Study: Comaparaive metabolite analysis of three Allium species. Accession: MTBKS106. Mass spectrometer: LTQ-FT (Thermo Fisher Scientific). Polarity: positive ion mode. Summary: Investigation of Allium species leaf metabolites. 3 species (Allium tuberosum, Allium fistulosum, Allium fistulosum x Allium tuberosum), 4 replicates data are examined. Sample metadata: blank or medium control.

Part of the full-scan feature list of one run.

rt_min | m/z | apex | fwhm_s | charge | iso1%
48.93 | 609.209 | 1.0e4 | 9 | - | -
48.96 | 818.918 | 1.8e4 | 13 | - | -
48.96 | 776.218 | 1.4e4 | 22 | - | -
48.99 | 810.938 | 2.9e4 | 40 | - | -
48.99 | 1102.743 | 1.1e4 | 22 | - | -
48.99 | 285.279 | 9.6e3 | 20 | - | -
49.02 | 614.165 | 2.2e4 | 85 | - | -
49.02 | 946.206 | 1.2e4 | 18 | - | -
49.02 | 815.199 | 1.2e4 | 65 | - | -
49.02 | 850.164 | 6.7e3 | 18 | - | -
49.06 | 856.210 | 1.6e4 | 13 | - | -
49.09 | 537.159 | 3.6e4 | 61 | - | -
49.09 | 872.185 | 1.6e4 | 15 | - | -
49.09 | 704.225 | 1.5e4 | 89 | - | -
49.09 | 625.278 | 1.3e4 | 22 | - | -
49.09 | 810.842 | 1.1e4 | 26 | - | -
49.09 | 718.214 | 8.9e3 | 11 | - | -
49.12 | 464.125 | 2.7e4 | 34 | - | -
49.12 | 667.166 | 1.9e4 | 32 | - | -
49.12 | 704.198 | 1.5e4 | 59 | - | -
49.12 | 1001.295 | 1.1e4 | 9 | - | -
49.12 | 372.102 | 1.1e4 | 27 | - | -
49.12 | 1140.623 | 1.0e4 | 20 | - | -
49.15 | 892.283 | 1.3e4 | 80 | - | -
49.15 | 376.023 | 1.1e4 | 15 | - | -
49.15 | 236.177 | 9.3e3 | 18 | - | -
49.18 | 380.037 | 2.3e4 | 22 | - | -
49.18 | 554.186 | 2.3e4 | 24 | - | -
49.18 | 609.313 | 1.8e4 | 21 | - | -
49.18 | 758.277 | 1.2e4 | 15 | - | -
49.18 | 554.195 | 1.2e4 | 33 | - | -
49.18 | 610.244 | 1.0e4 | 74 | - | -
49.18 | 540.623 | 7.9e3 | 26 | - | -
49.21 | 570.326 | 2.8e4 | 24 | - | -
49.21 | 687.186 | 2.4e4 | 34 | - | -
49.21 | 628.208 | 2.1e4 | 57 | - | -
49.21 | 941.287 | 1.9e4 | 28 | - | -
49.21 | 613.157 | 1.5e4 | 26 | - | -
49.21 | 481.157 | 1.4e4 | 13 | - | -
49.21 | 667.232 | 1.1e4 | 17 | - | -
49.24 | 378.047 | 8.9e3 | 15 | - | -
49.27 | 595.156 | 2.3e4 | 39 | - | -
49.27 | 810.955 | 2.0e4 | 39 | - | -
49.27 | 628.222 | 1.3e4 | 17 | - | -
49.27 | 670.174 | 1.2e4 | 17 | - | -
49.30 | 521.137 | 3.1e4 | 63 | - | -
49.30 | 547.085 | 1.5e4 | 26 | - | -
49.30 | 685.175 | 1.0e4 | 13 | - | -
49.33 | 445.121 | 2.2e4 | 44 | - | -
49.33 | 271.188 | 9.9e3 | 41 | - | -
49.33 | 609.216 | 9.4e3 | 22 | - | -
49.36 | 553.598 | 2.4e4 | 17 | - | -
49.36 | 611.279 | 1.2e4 | 15 | - | -
49.40 | 480.150 | 1.0e4 | 19 | - | -
49.40 | 469.349 | 8.8e3 | 13 | - | -
49.40 | 541.275 | 7.9e3 | 11 | - | -
49.43 | 554.169 | 4.8e4 | 43 | - | -
49.43 | 378.029 | 4.2e4 | 26 | - | -
49.46 | 520.139 | 4.5e4 | 191 | - | -
49.46 | 628.185 | 3.1e4 | 76 | - | -
49.46 | 537.159 | 3.0e4 | 34 | - | -
49.46 | 818.918 | 1.9e4 | 64 | - | -
49.46 | 924.251 | 1.4e4 | 19 | - | -
49.46 | 467.125 | 1.4e4 | 17 | - | -
49.49 | 811.441 | 1.5e4 | 136 | - | -
49.49 | 856.209 | 1.3e4 | 19 | - | -
49.49 | 776.218 | 1.2e4 | 26 | - | -
49.49 | 741.183 | 1.0e4 | 15 | - | -
49.49 | 642.578 | 7.2e3 | 11 | - | -
49.52 | 371.156 | 1.8e4 | 54 | - | -
49.55 | 963.258 | 2.5e4 | 17 | - | -
49.55 | 249.206 | 1.8e4 | 52 | - | -
49.55 | 641.271 | 1.6e4 | 11 | - | -
49.58 | 378.028 | 4.2e4 | 15 | - | -
49.58 | 818.416 | 2.4e4 | 28 | - | -
49.58 | 611.181 | 1.5e4 | 26 | - | -
49.62 | 667.191 | 1.2e4 | 32 | - | -
49.62 | 609.342 | 9.3e3 | 11 | - | -
49.65 | 966.303 | 1.7e4 | 20 | - | -
49.65 | 629.183 | 1.6e4 | 74 | - | -
49.65 | 810.341 | 1.3e4 | 19 | - | -
49.65 | 612.158 | 1.3e4 | 36 | - | -
49.65 | 1013.310 | 1.1e4 | 17 | - | -
49.65 | 554.195 | 8.2e3 | 13 | - | -
49.65 | 465.112 | 7.9e3 | 20 | - | -
49.68 | 308.001 | 5.1e4 | 50 | - | -
49.68 | 1124.724 | 2.1e4 | 11 | - | -
49.68 | 540.146 | 1.8e4 | 43 | - | -
49.68 | 380.021 | 1.3e4 | 15 | - | -
49.68 | 1139.695 | 1.0e4 | 11 | - | -
49.68 | 1140.624 | 8.6e3 | 17 | - | -
49.71 | 649.127 | 1.5e4 | 15 | - | -
49.71 | 965.251 | 1.3e4 | 26 | - | -
49.74 | 611.300 | 1.1e4 | 9 | - | -
49.77 | 889.216 | 1.7e4 | 19 | - | -
49.80 | 1141.665 | 2.6e4 | 117 | - | -
49.80 | 1011.515 | 2.3e4 | 9 | - | -
49.80 | 609.313 | 2.2e4 | 22 | - | -
49.80 | 792.248 | 1.9e4 | 82 | - | -
49.80 | 593.216 | 1.3e4 | 15 | - | -
49.80 | 1001.292 | 1.2e4 | 15 | - | -
49.83 | 359.749 | 2.0e4 | 9 | - | -
49.86 | 1012.311 | 2.2e4 | 40 | - | -
49.86 | 593.149 | 1.9e4 | 21 | - | -
49.86 | 811.382 | 1.8e4 | 71 | - | -
49.86 | 467.125 | 1.7e4 | 15 | - | -
49.86 | 625.278 | 1.7e4 | 30 | - | -
49.86 | 613.176 | 1.4e4 | 24 | - | -
49.86 | 630.182 | 1.3e4 | 32 | - | -
49.86 | 716.214 | 1.3e4 | 39 | - | -
49.89 | 642.200 | 1.2e4 | 49 | - | -
49.93 | 378.029 | 5.0e4 | 32 | - | -
49.93 | 947.203 | 1.7e4 | 64 | - | -
49.93 | 235.185 | 8.1e3 | 9 | - | -
49.96 | 539.140 | 2.3e4 | 11 | - | -
49.96 | 928.271 | 1.9e4 | 49 | - | -
49.96 | 465.121 | 1.4e4 | 21 | - | -
49.96 | 469.346 | 9.2e3 | 21 | - | -
49.99 | 520.146 | 1.6e4 | 13 | - | -
49.99 | 610.319 | 7.9e3 | 9 | - | -
49.99 | 380.022 | 7.8e3 | 20 | - | -
50.02 | 382.030 | 3.4e4 | 67 | - | -
50.02 | 464.125 | 2.4e4 | 24 | - | -
50.02 | 378.017 | 9.2e3 | 15 | - | -
50.05 | 309.998 | 4.5e4 | 156 | - | -
50.05 | 702.230 | 2.2e4 | 110 | - | -
50.08 | 611.159 | 3.3e4 | 197 | 1 | 39
50.08 | 931.225 | 1.6e4 | 43 | - | -
50.08 | 609.322 | 1.0e4 | 13 | - | -
50.08 | 469.349 | 9.7e3 | 19 | - | -
50.11 | 810.376 | 2.8e4 | 53 | - | -
50.11 | 1124.725 | 2.5e4 | 34 | - | -
50.11 | 797.166 | 2.0e4 | 22 | - | -
50.11 | 964.256 | 1.9e4 | 7 | - | -
50.11 | 1272.690 | 1.4e4 | 8 | - | -
50.11 | 810.955 | 1.4e4 | 45 | - | -
50.11 | 852.232 | 1.3e4 | 21 | - | -
50.11 | 810.841 | 1.1e4 | 21 | - | -
50.11 | 611.300 | 9.6e3 | 9 | - | -
50.14 | 1102.670 | 1.7e4 | 24 | - | -
50.14 | 593.148 | 1.5e4 | 15 | - | -
50.17 | 520.143 | 3.1e4 | 34 | - | -
50.17 | 237.187 | 1.7e4 | 21 | - | -
50.17 | 463.112 | 1.1e4 | 36 | - | -
50.17 | 554.205 | 8.8e3 | 13 | - | -
50.17 | 685.173 | 8.7e3 | 11 | - | -
50.17 | 378.048 | 7.4e3 | 21 | - | -
50.21 | 371.102 | 4.4e4 | 104 | - | -
50.21 | 464.125 | 2.2e4 | 13 | - | -
50.21 | 741.182 | 1.8e4 | 21 | - | -
50.21 | 612.177 | 1.7e4 | 13 | - | -
50.21 | 670.175 | 1.6e4 | 42 | - | -
50.21 | 642.201 | 1.4e4 | 30 | - | -
50.21 | 857.208 | 1.3e4 | 17 | - | -
50.21 | 790.228 | 9.5e3 | 11 | - | -
50.21 | 851.280 | 9.1e3 | 11 | - | -
50.24 | 470.358 | 1.9e4 | 34 | - | -
50.24 | 815.198 | 1.1e4 | 21 | - | -
50.27 | 965.254 | 1.3e4 | 30 | - | -
50.27 | 608.269 | 1.1e4 | 13 | - | -
50.27 | 610.214 | 1.1e4 | 24 | - | -
50.30 | 631.192 | 2.6e4 | 54 | - | -
50.30 | 570.829 | 2.1e4 | 66 | - | -
50.30 | 898.635 | 1.9e4 | 26 | - | -
50.33 | 641.574 | 3.2e4 | 176 | - | -
50.33 | 667.166 | 2.6e4 | 28 | - | -
50.33 | 539.157 | 1.9e4 | 25 | - | -
50.33 | 537.168 | 1.4e4 | 17 | - | -
50.36 | 742.198 | 3.9e4 | 311 | - | -
50.36 | 892.283 | 1.6e4 | 19 | - | -
50.36 | 873.182 | 1.5e4 | 24 | - | -
50.36 | 538.141 | 1.4e4 | 23 | - | -
50.36 | 568.183 | 1.4e4 | 21 | - | -
50.36 | 1253.489 | 1.1e4 | 47 | - | -
50.40 | 593.149 | 1.6e4 | 51 | - | -
50.40 | 719.228 | 1.4e4 | 39 | - | -
50.43 | 380.037 | 2.7e4 | 9 | - | -
50.43 | 627.380 | 1.8e4 | 68 | - | -
50.43 | 594.149 | 1.5e4 | 15 | - | -
50.43 | 628.219 | 1.4e4 | 13 | - | -
50.43 | 379.045 | 1.4e4 | 13 | - | -
50.46 | 463.139 | 4.4e4 | 19 | - | -
50.46 | 376.030 | 4.1e4 | 9 | - | -
50.46 | 554.186 | 2.4e4 | 17 | - | -
50.46 | 924.251 | 2.1e4 | 40 | - | -
50.46 | 856.211 | 1.9e4 | 28 | - | -
50.49 | 811.406 | 4.5e4 | 58 | - | -
50.49 | 686.189 | 3.3e4 | 104 | - | -
50.49 | 1272.687 | 1.4e4 | 32 | - | -
50.49 | 611.181 | 1.2e4 | 30 | - | -
50.49 | 1125.729 | 1.0e4 | 36 | - | -
50.52 | 810.939 | 3.5e4 | 98 | - | -
50.52 | 705.212 | 3.4e4 | 32 | - | -
50.52 | 612.211 | 1.1e4 | 13 | - | -
50.52 | 236.178 | 1.1e4 | 28 | - | -
50.52 | 609.322 | 9.8e3 | 15 | - | -
50.55 | 378.029 | 4.9e4 | 17 | - | -
50.55 | 271.188 | 1.1e4 | 26 | - | -
50.58 | 1139.698 | 1.1e4 | 19 | - | -
50.62 | 382.030 | 3.4e4 | 48 | - | -
50.62 | 556.165 | 1.4e4 | 17 | - | -
50.62 | 464.142 | 9.8e3 | 13 | - | -
50.62 | 669.187 | 9.4e3 | 11 | - | -
50.65 | 966.303 | 2.2e4 | 12 | - | -
50.65 | 892.283 | 1.6e4 | 40 | - | -
50.68 | 850.276 | 1.5e4 | 34 | - | -
50.71 | 818.918 | 2.3e4 | 55 | - | -
50.71 | 539.615 | 2.2e4 | 27 | - | -
50.71 | 811.906 | 1.8e4 | 13 | - | -
50.71 | 540.604 | 1.8e4 | 25 | - | -
50.71 | 378.020 | 9.6e3 | 15 | - | -
50.71 | 377.036 | 9.2e3 | 13 | - | -
50.74 | 649.126 | 2.0e4 | 38 | - | -
50.74 | 359.744 | 1.9e4 | 21 | - | -
50.74 | 463.109 | 6.9e3 | 15 | - | -
50.78 | 630.203 | 2.8e4 | 42 | - | -
50.78 | 812.423 | 1.8e4 | 52 | - | -
50.78 | 555.167 | 1.7e4 | 23 | - | -
50.78 | 703.201 | 1.6e4 | 82 | - | -
50.78 | 569.192 | 1.5e4 | 13 | - | -
50.78 | 744.196 | 1.4e4 | 17 | - | -
50.81 | 570.327 | 2.8e4 | 141 | 2 | 67
50.81 | 967.299 | 1.7e4 | 23 | - | -
50.81 | 469.348 | 1.2e4 | 12 | - | -
50.81 | 607.254 | 1.1e4 | 23 | - | -
50.81 | 611.270 | 9.9e3 | 23 | - | -
50.84 | 1256.541 | 2.1e4 | 13 | - | -
50.84 | 630.182 | 1.6e4 | 48 | - | -
50.84 | 555.193 | 8.6e3 | 11 | - | -
50.87 | 371.102 | 3.9e4 | 46 | - | -
50.87 | 553.361 | 2.8e4 | 182 | - | -
50.87 | 553.598 | 2.6e4 | 155 | - | -
50.87 | 818.215 | 2.6e4 | 65 | - | -
50.87 | 663.456 | 2.6e4 | 46 | - | -
50.87 | 716.217 | 1.5e4 | 33 | - | -
50.90 | 377.046 | 1.2e4 | 21 | - | -
50.90 | 1115.060 | 1.2e4 | 11 | - | -
50.93 | 470.358 | 2.1e4 | 23 | - | -
50.93 | 223.546 | 1.7e4 | 23 | - | -
50.93 | 540.148 | 1.1e4 | 13 | - | -
50.93 | 669.187 | 1.0e4 | 13 | - | -
50.97 | 852.232 | 1.5e4 | 19 | - | -
50.97 | 376.051 | 9.3e3 | 21 | - | -
51.00 | 778.216 | 1.2e4 | 13 | - | -
51.03 | 743.195 | 2.9e4 | 196 | - | -
51.03 | 610.243 | 1.7e4 | 34 | - | -
51.03 | 612.158 | 8.2e3 | 23 | - | -
51.06 | 779.232 | 2.4e4 | 48 | - | -
51.06 | 538.141 | 1.7e4 | 44 | - | -
51.06 | 811.381 | 1.7e4 | 48 | - | -
51.06 | 925.251 | 1.2e4 | 19 | - | -
51.09 | 1254.492 | 1.2e4 | 15 | - | -
51.09 | 554.144 | 8.6e3 | 17 | - | -
51.13 | 521.138 | 3.6e4 | 75 | - | -
51.13 | 537.160 | 2.8e4 | 21 | - | -
51.13 | 1124.757 | 1.9e4 | 15 | - | -
51.13 | 611.278 | 1.8e4 | 25 | - | -
51.16 | 378.029 | 4.7e4 | 11 | - | -
51.16 | 382.030 | 3.8e4 | 15 | - | -
51.16 | 311.995 | 2.5e4 | 114 | - | -
51.16 | 519.132 | 2.3e4 | 25 | - | -
51.16 | 1041.491 | 1.9e4 | 44 | - | -
51.16 | 1495.671 | 1.6e4 | 11 | - | -
51.16 | 249.206 | 1.6e4 | 29 | - | -
51.16 | 811.441 | 1.4e4 | 52 | - | -
51.16 | 642.224 | 1.3e4 | 31 | - | -
51.16 | 609.211 | 9.0e3 | 19 | - | -
51.16 | 924.219 | 7.6e3 | 15 | - | -
51.19 | 371.102 | 4.1e4 | 19 | - | -
51.19 | 669.175 | 3.8e4 | 261 | - | -
51.19 | 593.149 | 1.6e4 | 57 | - | -
51.19 | 967.300 | 1.1e4 | 13 | - | -
51.19 | 609.199 | 7.7e3 | 19 | - | -
51.22 | 890.239 | 4.3e4 | 347 | - | -
51.22 | 857.207 | 1.7e4 | 29 | - | -
51.22 | 810.340 | 1.4e4 | 46 | 2 | 87
51.22 | 702.243 | 1.2e4 | 29 | - | -
51.25 | 309.998 | 5.3e4 | 59 | - | -
51.25 | 555.184 | 3.5e4 | 76 | - | -
51.25 | 707.171 | 1.3e4 | 29 | - | -
51.25 | 1140.625 | 1.2e4 | 21 | - | -
51.29 | 701.400 | 2.1e4 | 77 | - | -
51.29 | 611.181 | 1.3e4 | 34 | - | -
51.32 | 891.237 | 4.1e4 | 102 | - | -
51.32 | 818.417 | 2.2e4 | 71 | - | -
51.32 | 612.292 | 1.9e4 | 80 | - | -
51.32 | 832.298 | 1.5e4 | 25 | - | -
51.32 | 851.279 | 1.4e4 | 33 | - | -
51.32 | 612.211 | 1.4e4 | 21 | - | -
51.32 | 613.176 | 1.3e4 | 27 | - | -
51.35 | 382.030 | 3.0e4 | 38 | - | -
51.35 | 463.132 | 2.7e4 | 36 | - | -
51.35 | 704.198 | 1.8e4 | 122 | - | -
51.35 | 627.380 | 1.8e4 | 25 | - | -
51.35 | 1001.293 | 1.6e4 | 63 | - | -
51.35 | 1139.694 | 1.4e4 | 10 | - | -
51.35 | 377.047 | 1.3e4 | 42 | - | -
51.35 | 667.193 | 1.2e4 | 23 | - | -
51.35 | 776.205 | 1.0e4 | 13 | - | -
51.35 | 889.216 | 9.7e3 | 19 | - | -
51.38 | 610.296 | 5.3e4 | 21 | - | -
51.38 | 540.605 | 1.9e4 | 11 | - | -
51.38 | 685.438 | 1.4e4 | 23 | - | -
51.41 | 609.240 | 2.9e4 | 154 | - | -
51.41 | 614.486 | 1.9e4 | 17 | - | -
51.41 | 1272.689 | 1.4e4 | 36 | - | -
51.41 | 610.213 | 1.2e4 | 34 | - | -
51.45 | 816.218 | 5.1e4 | 393 | 1 | 73
51.45 | 269.808 | 1.6e4 | 27 | - | -
51.45 | 669.160 | 8.8e3 | 8 | - | -
51.48 | 266.233 | 1.8e4 | 38 | - | -
51.48 | 1272.788 | 1.2e4 | 19 | - | -
51.48 | 378.049 | 9.1e3 | 11 | - | -
51.51 | 594.158 | 3.6e4 | 97 | - | -
51.51 | 1271.688 | 2.3e4 | 206 | - | -
51.51 | 938.267 | 1.3e4 | 13 | - | -
51.51 | 669.187 | 1.2e4 | 23 | - | -
51.51 | 612.156 | 1.0e4 | 10 | - | -
51.54 | 702.202 | 4.3e4 | 220 | - | -
51.54 | 556.166 | 1.6e4 | 82 | - | -
51.54 | 925.253 | 1.5e4 | 34 | - | -
51.54 | 611.301 | 1.4e4 | 23 | - | -
51.54 | 642.200 | 1.4e4 | 40 | - | -
51.54 | 1038.275 | 1.3e4 | 23 | - | -
51.57 | 607.267 | 3.8e4 | 165 | - | -
51.57 | 537.159 | 2.4e4 | 59 | - | -
51.57 | 1256.541 | 2.3e4 | 21 | - | -
51.57 | 810.874 | 2.1e4 | 29 | - | -
51.57 | 269.814 | 1.8e4 | 25 | - | -
51.57 | 815.198 | 1.6e4 | 42 | - | -
51.57 | 378.024 | 1.5e4 | 36 | - | -
51.57 | 685.176 | 1.0e4 | 34 | - | -
51.60 | 371.102 | 3.8e4 | 17 | - | -
51.60 | 1124.725 | 2.7e4 | 33 | 1 | 50
51.60 | 810.940 | 2.5e4 | 48 | - | -
51.60 | 1004.251 | 1.9e4 | 31 | - | -
51.64 | 519.133 | 2.1e4 | 52 | - | -
51.64 | 1119.734 | 2.0e4 | 63 | - | -
51.64 | 554.196 | 1.2e4 | 48 | - | -
51.64 | 926.249 | 9.9e3 | 15 | - | -
51.67 | 555.168 | 1.9e4 | 102 | - | -
51.67 | 850.279 | 1.5e4 | 31 | - | -
51.70 | 702.231 | 2.3e4 | 15 | - | -
51.70 | 963.258 | 2.2e4 | 83 | 1 | 88
51.70 | 855.249 | 1.4e4 | 17 | - | -
51.70 | 798.166 | 1.0e4 | 8 | - | -
51.73 | 892.236 | 2.2e4 | 52 | - | -
51.73 | 611.278 | 1.9e4 | 44 | - | -
51.73 | 852.232 | 1.6e4 | 21 | - | -
51.73 | 924.301 | 1.4e4 | 34 | - | -
51.73 | 850.208 | 9.4e3 | 17 | - | -
51.73 | 236.194 | 6.2e3 | 17 | - | -
51.76 | 612.210 | 1.6e4 | 21 | - | -
51.76 | 614.166 | 1.3e4 | 31 | - | -
51.76 | 376.027 | 1.1e4 | 19 | - | -
51.76 | 1253.493 | 1.1e4 | 38 | - | -
51.80 | 469.346 | 1.2e4 | 50 | - | -
51.83 | 630.204 | 2.3e4 | 34 | - | -
51.83 | 812.424 | 1.7e4 | 23 | - | -
51.83 | 716.214 | 1.3e4 | 40 | - | -
51.89 | 382.030 | 3.3e4 | 40 | - | -
51.89 | 609.314 | 2.5e4 | 23 | - | -
51.89 | 1005.251 | 2.0e4 | 19 | - | -
51.89 | 967.301 | 2.0e4 | 21 | - | -
51.89 | 707.172 | 1.6e4 | 42 | - | -
51.89 | 670.176 | 1.5e4 | 19 | - | -
51.89 | 889.216 | 1.2e4 | 27 | - | -
51.89 | 609.208 | 8.3e3 | 19 | - | -
51.92 | 1271.788 | 1.4e4 | 15 | 1 | 93
51.92 | 380.021 | 1.0e4 | 25 | - | -
51.96 | 781.192 | 1.8e4 | 36 | - | -
51.99 | 642.200 | 1.7e4 | 29 | - | -
51.99 | 925.303 | 1.2e4 | 34 | - | -
51.99 | 1273.691 | 1.2e4 | 17 | - | -
52.02 | 554.186 | 2.6e4 | 17 | - | -
52.02 | 1274.747 | 1.9e4 | 27 | - | -
52.02 | 612.179 | 1.2e4 | 33 | - | -
52.05 | 380.029 | 3.3e4 | 93 | - | -
52.05 | 929.207 | 1.6e4 | 15 | - | -
52.08 | 776.254 | 1.8e4 | 15 | - | -
52.12 | 359.740 | 1.8e4 | 21 | - | -
52.12 | 568.183 | 1.6e4 | 54 | - | -
52.12 | 627.380 | 1.4e4 | 38 | - | -
52.12 | 376.027 | 1.3e4 | 17 | - | -
52.12 | 852.213 | 1.2e4 | 13 | - | -
52.12 | 865.294 | 8.6e3 | 11 | - | -
52.15 | 865.251 | 1.6e4 | 67 | - | -
52.15 | 1102.673 | 1.4e4 | 21 | - | -
52.15 | 864.235 | 1.4e4 | 25 | - | -
52.15 | 939.268 | 1.3e4 | 13 | - | -
52.18 | 874.183 | 2.2e4 | 19 | - | -
52.18 | 1139.622 | 1.8e4 | 50 | - | -
52.18 | 359.751 | 1.8e4 | 19 | - | -
52.18 | 810.340 | 1.4e4 | 13 | - | -
52.18 | 1078.273 | 1.3e4 | 21 | - | -
52.18 | 855.190 | 1.3e4 | 13 | - | -
52.18 | 539.139 | 1.2e4 | 87 | - | -
52.18 | 816.201 | 8.9e3 | 13 | - | -
52.21 | 611.159 | 1.7e4 | 58 | - | -
52.24 | 1072.316 | 2.2e4 | 52 | - | -
